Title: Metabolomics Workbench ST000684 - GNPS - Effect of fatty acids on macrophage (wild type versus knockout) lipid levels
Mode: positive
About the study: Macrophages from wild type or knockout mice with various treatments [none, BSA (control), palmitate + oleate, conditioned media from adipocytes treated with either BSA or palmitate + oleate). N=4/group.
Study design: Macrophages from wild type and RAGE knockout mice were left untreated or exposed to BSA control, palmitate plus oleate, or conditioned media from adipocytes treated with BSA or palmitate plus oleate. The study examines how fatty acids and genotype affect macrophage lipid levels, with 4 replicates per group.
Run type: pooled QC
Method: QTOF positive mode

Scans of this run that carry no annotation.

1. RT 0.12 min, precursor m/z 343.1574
59.061	4
105.032	7
163.072	34
256.161	4
282.971	5
301.136	15
302.141	100
327.003	7
327.076	10

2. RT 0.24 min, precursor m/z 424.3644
89.059	9
133.085	14
149.022	3
177.111	4
239.149	72
364.028	3
389.307	4
407.144	3
407.274	4
407.334	36
424.364	100

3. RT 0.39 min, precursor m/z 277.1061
104.993	6
112.894	74
135.001	8
136.938	5
142.154	6
157.015	5
185.205	6
194.986	7
195.038	100
216.959	7
216.987	4
217.075	18
233.028	5
235.033	8
258.956	6
259.129	8

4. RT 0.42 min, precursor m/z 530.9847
120.967	9
186.994	12
202.969	29
218.945	10
251.094	10
253.080	10
253.099	33
253.138	27
269.000	21
279.037	10
284.973	84
301.138	12
301.150	14
303.121	8
317.125	14
321.157	7
345.141	9
351.102	12
366.976	23
367.140	9
401.157	13
432.998	7
433.161	8
443.198	8
448.976	55
471.087	8
471.216	8
530.983	100

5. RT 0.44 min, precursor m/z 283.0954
57.044	43
102.964	46
109.096	40
114.962	58
119.050	39
121.100	51
125.056	48
131.071	66
133.068	46
135.077	100
135.116	52
136.085	99
137.092	54
149.068	47
191.112	66
197.041	40
219.170	64
223.089	76
227.084	65
237.140	92
248.140	68
251.119	42
251.164	84
265.137	78
265.175	70
265.186	61
265.222	90
266.154	39

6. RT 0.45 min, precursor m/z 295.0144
59.062	3
101.027	4
116.044	5
133.100	6
145.100	3
157.053	12
158.055	12
161.097	3
162.097	3
165.127	3
173.134	4
175.005	3
203.091	8
204.092	6
213.104	3
221.117	6
222.124	3
232.092	4
235.027	5
235.133	5
249.223	3
263.132	5
277.127	3
277.181	4
277.217	20
278.135	14
278.171	5
295.013	100

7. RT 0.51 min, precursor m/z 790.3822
105.070	5
267.123	8
387.182	100
404.208	67
790.381	34

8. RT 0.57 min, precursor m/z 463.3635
88.111	17
376.268	3
381.172	1
403.201	1
418.215	2
428.306	2
445.295	1
446.220	1
446.272	1
447.162	2
463.363	100

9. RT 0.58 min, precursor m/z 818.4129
119.084	10
281.138	6
387.180	30
404.206	20
415.212	100
432.238	56
818.412	32

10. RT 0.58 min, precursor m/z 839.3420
425.136	30
453.168	100
839.344	24

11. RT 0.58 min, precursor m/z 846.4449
119.085	14
135.079	6
281.138	14
295.118	5
397.202	5
415.211	100
432.237	55
846.444	19

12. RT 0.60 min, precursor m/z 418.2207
119.085	37
120.088	46
121.091	10
122.094	2
135.079	6
136.083	4
282.141	3
351.212	2
369.233	2
383.239	5
400.205	4
401.201	4
401.222	3
418.223	100

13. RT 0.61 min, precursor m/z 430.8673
119.085	5
133.064	96
151.074	6
279.120	25
297.132	100
414.194	4
415.215	8

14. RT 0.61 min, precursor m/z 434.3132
107.085	5
119.085	64
120.088	42
121.092	11
135.080	26
136.083	19
137.086	7
282.141	8
283.143	12
399.208	4
416.215	8
417.218	100

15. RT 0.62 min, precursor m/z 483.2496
69.046	24
119.085	12
135.078	4
281.141	2
332.133	2
415.214	26
423.230	2
434.167	3
466.179	6
483.250	100

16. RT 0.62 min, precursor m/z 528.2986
119.084	45
133.084	14
135.077	17
177.115	4
195.123	5
232.034	4
239.149	9
260.009	4
274.041	6
281.142	12
283.173	8
327.203	30
334.057	10
394.085	12
415.215	100
468.120	8
468.140	32
493.357	4
493.376	15
511.362	5
511.387	24
528.297	81

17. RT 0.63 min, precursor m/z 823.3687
409.159	13
437.194	100
823.377	39

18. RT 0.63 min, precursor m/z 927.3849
453.161	5
513.181	100
867.366	18
927.382	58

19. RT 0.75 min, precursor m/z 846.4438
119.085	11
135.079	4
281.138	10
415.210	100
432.237	33
846.444	14

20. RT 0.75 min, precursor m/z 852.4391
437.192	100
438.197	93

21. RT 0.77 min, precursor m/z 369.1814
83.050	11
175.014	7
227.052	4
257.057	15
313.120	100
352.277	5
369.182	75

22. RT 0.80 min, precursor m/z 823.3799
409.176	18
437.194	100
823.382	49

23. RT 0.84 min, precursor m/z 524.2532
331.131	11
377.092	5
387.193	8
395.103	17
433.154	8
451.166	100
507.227	9
524.256	17

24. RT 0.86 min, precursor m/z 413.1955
59.063	6
105.069	5
115.074	33
119.084	8
129.051	5
133.064	100
135.080	5
263.130	35
279.123	82
395.287	5
413.199	96

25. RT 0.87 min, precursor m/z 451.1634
119.084	1
147.020	1
165.030	2
175.015	5
231.076	1
275.069	2
313.123	2
321.029	2
331.132	19
339.042	2
369.182	1
377.093	8
387.194	9
391.170	1
395.103	23
433.156	10
434.182	5
451.167	100

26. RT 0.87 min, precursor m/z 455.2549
59.062	21
455.255	100

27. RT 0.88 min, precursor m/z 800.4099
119.085	8
281.137	9
313.118	10
369.183	52
386.210	28
399.186	5
415.214	100
432.241	26
437.193	5
449.149	10

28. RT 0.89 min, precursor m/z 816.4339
119.084	10
133.064	12
235.129	6
251.127	62
281.135	7
385.199	54
402.227	38
415.212	100
432.237	37
439.243	5
474.282	6
816.437	62

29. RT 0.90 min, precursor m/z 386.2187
83.050	4
133.064	19
134.067	6
145.100	10
173.095	16
173.132	5
175.017	4
183.115	5
201.125	8
219.100	7
219.137	4
252.130	6
257.058	7
313.119	76
369.182	100

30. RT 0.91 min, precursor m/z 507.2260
111.093	5
331.129	13
377.096	7
387.194	8
395.095	14
395.113	6
433.158	9
451.163	100
507.220	5

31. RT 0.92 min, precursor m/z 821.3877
407.183	100
437.195	96
821.387	57

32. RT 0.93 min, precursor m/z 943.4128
437.194	29
473.146	67
529.209	100
943.419	86

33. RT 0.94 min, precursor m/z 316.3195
120.100	3
245.226	5
249.185	4
263.238	9
267.195	6
281.247	78
299.222	5
299.258	29
316.321	100

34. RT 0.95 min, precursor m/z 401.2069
59.063	50
88.113	30
89.116	11
119.088	2
133.066	5
133.102	2
134.068	5
188.117	6
234.120	4
280.923	3
289.077	3
296.965	3
296.998	4
335.130	4
340.950	3
341.093	4
345.127	9
345.147	5
365.305	5
366.271	3
383.333	6
384.192	7
401.208	100

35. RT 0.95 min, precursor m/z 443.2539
59.063	25
119.084	5
120.086	2
133.056	2
147.116	4
163.111	2
216.963	1
264.126	3
281.134	1
301.149	1
336.918	1
339.006	1
365.179	1
398.211	2
408.256	5
426.253	1
443.254	100

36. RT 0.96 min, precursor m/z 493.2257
59.063	8
88.114	3
97.073	7
184.070	9
231.081	3
275.073	13
301.122	4
321.023	3
331.133	16
335.129	12
339.040	5
362.330	3
363.167	12
364.180	10
377.082	10
377.098	6
387.196	7
395.101	27
395.128	5
419.228	3
420.220	8
433.149	25
437.151	6
451.165	57
476.255	5
476.298	14
476.322	8
493.220	100

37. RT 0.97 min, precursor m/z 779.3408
274.273	100
275.278	54
365.136	48
437.197	54

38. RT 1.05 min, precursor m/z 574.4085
149.022	12
205.084	10
274.272	9
279.159	26
296.256	100
574.410	15

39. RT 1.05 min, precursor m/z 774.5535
274.274	26
318.299	100
774.551	25

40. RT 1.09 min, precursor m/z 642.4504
274.274	100
313.144	11

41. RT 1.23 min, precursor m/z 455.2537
59.063	32
119.086	6
283.180	2
414.264	1
438.364	2
455.254	100

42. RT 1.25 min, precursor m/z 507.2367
59.063	17
177.119	1
221.138	1
361.274	1
365.142	2
369.258	1
406.256	2
414.759	1
447.181	2
449.186	1
490.238	2
507.241	100

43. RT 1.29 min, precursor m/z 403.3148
59.063	29
88.114	19
93.067	2
123.079	5
155.078	6
183.059	2
274.264	5
274.281	7
290.258	8
299.004	9
302.141	9
329.158	12
339.007	12
368.269	6
386.259	6
386.341	26
387.181	6
403.312	100

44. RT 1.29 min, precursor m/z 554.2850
413.267	100
513.105	5
537.393	6
554.288	97

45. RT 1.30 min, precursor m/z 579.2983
301.140	100
451.170	5
562.290	8
579.296	28

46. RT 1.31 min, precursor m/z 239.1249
68.054	8
69.071	11
77.036	21
98.974	6
105.035	64
109.069	7
110.027	50
123.113	7
127.045	14
127.052	7
128.033	20
133.068	18
133.085	11
155.042	12
155.048	8
161.105	16
163.075	100
165.161	16
170.081	25
175.145	13
180.985	17
193.156	13
197.100	23
197.121	18
198.163	9
221.151	7
221.193	7
222.133	72

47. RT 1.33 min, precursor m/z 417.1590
57.071	2
59.063	4
83.047	2
88.115	2
119.083	5
133.104	2
147.118	2
147.125	2
229.003	6
250.195	2
256.211	2
279.114	3
282.284	2
335.109	3
335.133	2
335.148	2
335.170	2
350.265	3
361.090	2
371.312	2
381.301	4
381.326	5
382.302	6
399.324	12
400.250	2
400.296	5
400.335	10
417.159	100

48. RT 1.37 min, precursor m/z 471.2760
59.063	10
88.114	2
113.063	8
114.065	2
119.086	32
133.094	1
173.141	2
181.092	3
247.133	3
248.132	3
295.117	5
411.113	3
415.198	3
415.214	13
435.360	1
454.230	7
454.347	4
454.371	7
471.271	100

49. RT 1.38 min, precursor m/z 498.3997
86.095	1
89.061	3
125.004	2
133.083	7
177.110	2
184.073	25
185.077	11
186.078	8
221.140	2
243.226	1
283.171	2
287.265	1
327.200	24
372.964	1
393.334	1
437.337	1
438.224	1
480.346	5
481.374	19
498.400	100

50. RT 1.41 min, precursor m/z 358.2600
115.038	7
145.100	4
175.114	5
193.121	15
197.081	5
221.115	13
249.180	10
253.144	18
256.963	15
281.211	35
291.232	11
309.206	100
313.148	5
323.263	4
323.295	9
341.094	46
341.269	15
358.261	39

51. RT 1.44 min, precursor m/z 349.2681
59.063	2
71.064	5
84.082	1
139.108	2
149.022	3
195.120	2
223.125	2
240.245	2
257.273	2
267.167	31
289.199	2
307.170	2
308.188	6
331.259	1
332.145	3
332.286	4
349.271	100
